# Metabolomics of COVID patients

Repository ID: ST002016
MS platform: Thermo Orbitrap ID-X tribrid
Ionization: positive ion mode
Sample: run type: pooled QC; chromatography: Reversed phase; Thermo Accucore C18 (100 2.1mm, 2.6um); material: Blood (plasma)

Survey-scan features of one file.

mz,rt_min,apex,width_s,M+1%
279.099,10.39,1.0e6,4,14
483.186,10.39,3.4e5,8,-
286.144,10.39,3.3e5,4,-
397.201,10.39,2.4e5,5,-
172.170,10.40,9.3e5,5,-
239.162,10.40,5.7e5,5,-
353.230,10.40,3.0e5,14,-
251.164,10.40,2.3e5,4,-
131.086,10.40,2.1e5,33,-
153.091,10.40,2.0e5,23,-
515.136,10.40,1.7e5,5,-
111.117,10.40,1.6e5,5,-
132.958,10.41,1.6e6,19,-
409.175,10.41,1.4e6,4,16
87.081,10.41,1.2e6,4,-
446.266,10.41,7.8e5,4,39
97.065,10.41,4.1e5,37,-
253.180,10.41,3.8e5,4,-
256.227,10.41,3.6e5,4,-
155.107,10.41,3.0e5,26,-
347.221,10.41,2.4e5,5,-
227.164,10.41,2.3e5,6,-
99.044,10.41,1.9e5,45,-
173.535,10.41,1.6e5,21,-
267.157,10.42,5.4e5,5,-
337.075,10.42,4.5e5,6,-
295.227,10.42,4.2e5,16,-
312.362,10.42,3.0e5,5,-
141.091,10.42,2.4e5,28,-
125.096,10.42,2.0e5,23,-
273.110,10.42,1.6e5,3,-
116.071,10.42,1.6e5,37,-
120.979,10.43,1.4e6,9,-
448.305,10.43,9.8e5,5,28
237.185,10.43,8.4e5,4,-
199.169,10.43,5.2e5,8,19
458.420,10.43,5.0e5,5,27
279.193,10.43,3.7e5,17,-
249.182,10.43,3.4e5,10,-
181.159,10.43,3.4e5,10,-
259.167,10.43,2.6e5,5,-
257.211,10.43,2.4e5,6,-
211.133,10.43,1.9e5,11,-
183.174,10.43,1.8e5,7,-
327.178,10.43,1.8e5,3,-
123.080,10.44,9.0e5,29,-
488.298,10.44,9.0e5,5,22
251.128,10.44,7.6e5,5,-
430.295,10.44,4.3e5,4,-
228.196,10.44,4.1e5,5,-
229.180,10.44,3.9e5,5,-
251.162,10.44,3.8e5,6,-
221.151,10.44,3.6e5,7,-
336.253,10.44,3.1e5,4,-
283.188,10.44,3.0e5,5,-
357.281,10.44,2.8e5,6,-
181.122,10.44,2.8e5,12,-
488.285,10.44,2.4e5,4,-
428.373,10.44,2.3e5,3,-
283.154,10.44,2.2e5,5,-
235.167,10.44,1.8e5,3,-
296.220,10.44,1.7e5,3,-
412.284,10.44,1.6e5,3,-
221.117,10.45,8.6e5,6,16
291.120,10.45,4.8e5,3,-
88.969,10.45,4.0e5,42,-
355.266,10.45,3.3e5,17,-
203.107,10.45,3.1e5,5,-
167.070,10.45,3.0e5,4,-
393.243,10.45,2.9e5,11,-
111.081,10.45,2.6e5,28,-
209.117,10.45,2.5e5,5,-
131.082,10.45,2.4e5,75,-
167.143,10.45,2.4e5,10,-
81.070,10.45,2.1e5,16,-
207.135,10.45,2.1e5,7,-
339.195,10.45,2.0e5,4,-
139.075,10.45,1.9e5,29,-
229.227,10.45,1.8e5,3,-
223.206,10.45,1.6e5,20,-
116.986,10.47,1.5e6,3,-
195.101,10.47,1.1e6,4,11
335.219,10.47,4.1e5,16,-
309.206,10.47,3.4e5,10,-
211.169,10.47,3.3e5,12,-
253.177,10.47,2.5e5,10,-
301.177,10.47,2.4e5,3,-
255.195,10.47,2.4e5,10,-
349.235,10.47,2.3e5,10,-
241.177,10.47,2.2e5,4,-
411.253,10.47,1.9e5,12,-
365.230,10.47,1.8e5,10,-
159.076,10.47,1.8e5,9,-
381.261,10.47,1.7e5,10,-
423.253,10.47,1.6e5,8,-
173.092,10.48,5.3e5,46,-
359.240,10.48,4.2e5,5,-
161.096,10.48,3.4e5,5,-
279.110,10.48,3.3e5,3,-
245.160,10.48,3.1e5,3,-
